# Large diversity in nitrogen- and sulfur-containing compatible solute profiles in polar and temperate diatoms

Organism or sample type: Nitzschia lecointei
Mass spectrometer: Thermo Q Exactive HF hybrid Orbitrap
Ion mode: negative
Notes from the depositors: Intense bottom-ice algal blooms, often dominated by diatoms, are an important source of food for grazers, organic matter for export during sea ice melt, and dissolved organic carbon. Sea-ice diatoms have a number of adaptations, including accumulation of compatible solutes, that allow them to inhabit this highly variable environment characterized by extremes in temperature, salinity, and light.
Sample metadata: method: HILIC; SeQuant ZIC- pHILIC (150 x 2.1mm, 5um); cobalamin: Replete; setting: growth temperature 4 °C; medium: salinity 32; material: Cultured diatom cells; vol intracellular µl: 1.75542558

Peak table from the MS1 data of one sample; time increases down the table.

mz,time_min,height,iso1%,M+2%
79.956,5.00,3.3e5,-,-
150.066,5.00,3.2e5,-,-
82.040,5.01,6.0e5,-,-
68.013,5.01,3.5e5,-,-
81.045,5.01,3.4e5,-,-
61.036,5.01,3.0e5,-,-
65.997,5.01,2.6e5,-,-
95.024,5.01,2.1e5,-,-
96.976,5.03,1.1e5,-,-
205.159,5.05,6.6e5,-,-
146.024,5.05,1.4e5,-,-
283.637,5.06,9.3e4,-,-
96.976,5.08,1.8e5,-,-
88.003,5.09,1.1e5,-,-
173.082,5.11,1.4e5,-,-
61.017,5.12,5.7e5,-,-
61.017,5.12,4.1e5,-,-
87.008,5.12,1.2e5,-,-
261.096,5.14,3.4e5,-,-
73.028,5.14,1.3e5,-,-
60.974,5.15,1.1e5,-,-
214.080,5.17,2.4e5,-,-
148.952,5.17,1.2e5,-,-
92.024,5.20,6.4e5,-,-
145.051,5.20,5.1e5,-,-
114.935,5.20,4.0e5,-,-
61.027,5.20,3.2e5,-,-
108.056,5.20,1.2e5,-,-
132.056,5.22,6.9e5,-,-
60.957,5.22,3.1e5,-,-
171.067,5.22,2.5e5,-,-
163.062,5.22,2.2e5,-,-
122.035,5.22,1.8e5,-,-
162.067,5.22,1.3e5,-,-
134.071,5.22,1.1e5,-,-
61.036,5.23,3.0e5,-,-
227.479,5.23,1.9e5,-,-
88.039,5.25,9.3e4,-,-
114.935,5.31,4.5e5,-,-
157.012,5.31,9.8e4,-,-
214.081,5.32,2.1e5,-,-
146.024,5.35,8.2e4,-,-
111.019,5.35,7.6e4,-,-
90.027,5.37,1.7e5,-,-
115.039,5.37,1.3e5,-,-
114.935,5.38,4.7e5,-,-
163.062,5.38,2.5e5,-,-
135.050,5.38,1.8e5,-,-
215.092,5.38,1.3e5,-,-
87.044,5.40,1.8e5,-,-
150.066,5.41,1.8e5,-,-
112.998,5.41,1.6e5,-,-
96.008,5.41,1.3e5,-,-
80.011,5.41,1.0e5,-,-
60.869,5.43,5.5e5,-,-
123.055,5.43,2.8e5,-,-
111.055,5.43,2.5e5,-,-
107.024,5.43,1.5e5,-,-
95.024,5.43,1.5e5,-,-
109.941,5.43,1.1e5,-,-
167.057,5.43,1.1e5,-,-
61.017,5.44,3.2e5,-,-
213.074,5.44,2.2e5,-,-
227.201,5.44,1.6e5,-,-
108.056,5.44,1.0e5,-,-
77.968,5.47,8.8e4,-,-
132.056,5.49,6.9e5,-,-
120.056,5.49,4.1e5,-,-
130.040,5.49,4.1e5,-,-
133.051,5.49,3.3e5,-,-
131.035,5.49,3.2e5,-,-
159.067,5.49,2.7e5,-,-
157.051,5.49,2.6e5,-,-
61.005,5.51,3.0e5,-,-
74.993,5.54,1.4e5,-,-
235.121,5.55,7.5e4,-,-
87.008,5.57,9.8e4,-,-
92.024,5.58,5.8e5,-,-
82.029,5.58,4.2e5,-,-
145.051,5.58,3.8e5,-,-
68.013,5.58,3.6e5,-,-
136.051,5.58,3.4e5,-,-
86.024,5.58,2.9e5,-,-
114.019,5.58,1.8e5,-,-
100.039,5.58,1.2e5,-,-
277.145,5.58,9.1e4,-,-
114.935,5.60,4.4e5,-,-
309.113,5.60,2.3e5,-,-
197.042,5.61,1.5e5,-,-
61.115,5.63,6.7e5,-,-
206.163,5.63,1.1e5,-,-
61.027,5.66,2.9e5,-,-
61.036,5.66,2.7e5,-,-
129.091,5.66,6.9e4,-,-
60.979,5.67,2.9e5,-,-
147.044,5.70,1.3e5,-,-
233.155,5.70,7.5e4,-,-
95.024,5.72,1.3e5,-,-
88.003,5.74,1.1e5,-,-
239.140,5.74,1.1e5,-,-
91.039,5.75,1.5e5,-,-
60.869,5.77,6.9e5,-,-
165.019,5.77,1.4e5,-,-
63.999,5.77,1.4e5,-,-
101.023,5.77,1.2e5,-,-
169.098,5.77,8.1e4,-,-
214.080,5.78,2.3e5,-,-
61.010,5.78,1.5e5,-,-
293.176,5.78,8.7e4,-,-
172.957,5.81,2.4e5,-,-
60.973,5.81,1.5e5,-,-
154.946,5.83,1.1e5,-,-
235.954,5.83,1.1e5,-,-
114.935,5.84,4.8e5,-,-
80.011,5.84,1.2e5,-,-
61.036,5.86,2.2e5,-,-
256.236,5.87,2.9e5,-,-
157.011,5.87,9.1e4,-,-
87.008,5.89,9.7e4,-,-
91.029,5.92,5.5e5,-,-
132.056,5.92,5.4e5,-,-
145.051,5.92,3.7e5,-,-
65.013,5.92,3.6e5,-,-
120.056,5.92,3.2e5,-,-
111.019,5.92,3.1e5,-,-
92.024,5.92,2.6e5,-,-
134.035,5.92,2.6e5,-,-
68.013,5.92,2.4e5,-,-
148.051,5.92,1.7e5,-,-
138.066,5.92,1.6e5,-,-
133.051,5.92,1.5e5,-,-
110.035,5.92,1.5e5,-,-
114.019,5.92,1.4e5,-,-
115.039,5.92,9.7e4,-,-
130.040,5.93,2.5e5,-,-
105.045,5.93,2.1e5,-,-
167.057,5.97,8.4e4,-,-
60.957,5.98,2.4e5,-,-
73.028,5.98,1.3e5,-,-
114.935,6.00,5.1e5,-,-
172.121,6.00,1.1e5,-,-
227.482,6.01,1.8e5,-,-
61.004,6.06,2.8e5,-,-
88.039,6.06,1.1e5,-,-
124.990,6.07,3.7e5,-,-
227.478,6.07,1.9e5,-,-
61.017,6.09,3.3e5,-,-
121.028,6.09,1.8e5,-,-
306.058,6.09,1.7e5,-,-
61.017,6.10,5.5e5,-,-
129.091,6.12,1.1e5,-,-
112.998,6.14,1.4e5,-,-
109.941,6.15,9.6e4,-,-
88.003,6.15,8.5e4,-,-
110.035,6.17,1.9e5,-,-
138.066,6.18,1.9e5,-,-
96.008,6.20,1.2e5,-,-
91.029,6.21,6.7e5,-,-
132.056,6.21,5.3e5,-,-
136.051,6.21,3.4e5,-,-
92.024,6.21,3.0e5,-,-
134.035,6.21,2.6e5,-,-
147.067,6.21,2.3e5,-,-
186.078,6.21,2.0e5,-,-
107.024,6.21,1.7e5,-,-
131.035,6.21,1.7e5,-,-
114.019,6.21,1.7e5,-,-
157.051,6.21,1.6e5,-,-
124.051,6.21,1.4e5,-,-
96.056,6.21,1.4e5,-,-
177.078,6.21,1.4e5,-,-
162.066,6.21,1.4e5,-,-
239.140,6.21,1.3e5,-,-
82.029,6.23,2.7e5,-,-
61.010,6.23,1.5e5,-,-
100.039,6.23,8.2e4,-,-
60.869,6.26,6.0e5,-,-
235.121,6.26,1.1e5,-,-
165.074,6.26,1.1e5,-,-
60.974,6.27,1.4e5,-,-
165.019,6.29,1.4e5,-,-
146.024,6.29,1.0e5,-,-
146.965,6.31,3.7e5,-,-
171.011,6.31,3.5e5,-,-
61.005,6.31,2.4e5,-,-
101.060,6.31,1.5e5,-,-
283.637,6.32,8.7e4,-,-
114.935,6.35,4.7e5,-,-
117.928,6.35,1.4e5,-,-
155.009,6.35,9.8e4,-,-
214.080,6.38,2.4e5,-,-
102.055,6.38,1.7e5,-,-
141.000,6.38,1.5e5,-,-
157.012,6.38,7.5e4,-,-
61.017,6.40,4.0e5,-,-
61.027,6.40,2.8e5,-,-
63.999,6.40,1.4e5,-,-
160.061,6.41,2.6e5,-,-
60.869,6.43,6.0e5,-,-
60.967,6.45,6.5e5,-,-
